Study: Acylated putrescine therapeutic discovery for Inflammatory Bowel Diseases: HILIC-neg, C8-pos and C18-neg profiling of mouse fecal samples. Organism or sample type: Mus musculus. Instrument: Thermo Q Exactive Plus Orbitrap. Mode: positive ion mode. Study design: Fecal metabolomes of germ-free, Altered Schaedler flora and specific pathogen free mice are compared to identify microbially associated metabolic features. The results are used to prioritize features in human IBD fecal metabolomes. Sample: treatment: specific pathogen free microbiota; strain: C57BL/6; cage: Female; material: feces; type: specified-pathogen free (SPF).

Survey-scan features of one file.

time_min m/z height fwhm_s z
5.95 385.331 3.7e5 4 -
5.95 408.297 3.6e5 2 -
5.95 616.448 3.5e5 2 -
5.96 513.303 5.6e5 3 -
5.96 330.337 3.3e5 110 1
5.96 314.277 4.8e5 28 -
5.96 587.097 3.2e5 2 -
5.97 450.394 4.9e5 6 1
5.97 421.309 3.9e5 6 -
5.98 711.575 8.5e5 7 1
5.98 594.413 4.9e5 4 -
5.98 432.360 3.9e5 5 -
5.98 909.550 3.7e5 3 2
5.99 455.350 1.3e6 5 -
5.99 723.523 5.8e5 7 2
5.99 586.429 3.6e5 4 1
5.99 464.410 4.8e5 5 -
6.00 456.353 4.1e5 5 1
6.01 571.753 3.8e5 5 -
6.02 342.336 4.9e5 5 1
6.02 557.077 3.7e5 5 -
6.03 351.289 5.1e5 4 1
6.03 407.313 3.5e5 5 -
6.04 581.084 4.0e5 8 1
6.04 595.759 3.6e5 6 1
6.04 771.575 9.0e5 4 1
6.04 461.363 5.2e5 4 -
6.05 422.326 1.7e6 4 1
6.06 279.159 6.5e5 6 -
6.06 449.338 9.0e5 5 1
6.06 429.240 4.6e5 4 1
6.07 566.409 4.9e5 7 -
6.07 425.305 6.6e5 5 1
6.07 581.419 3.9e5 7 3
6.07 358.308 1.2e6 5 -
6.07 596.094 3.5e5 6 3
6.07 367.368 3.3e5 4 1
6.08 552.068 4.6e5 6 -
6.08 566.743 4.9e5 7 -
6.09 552.403 9.0e5 5 1
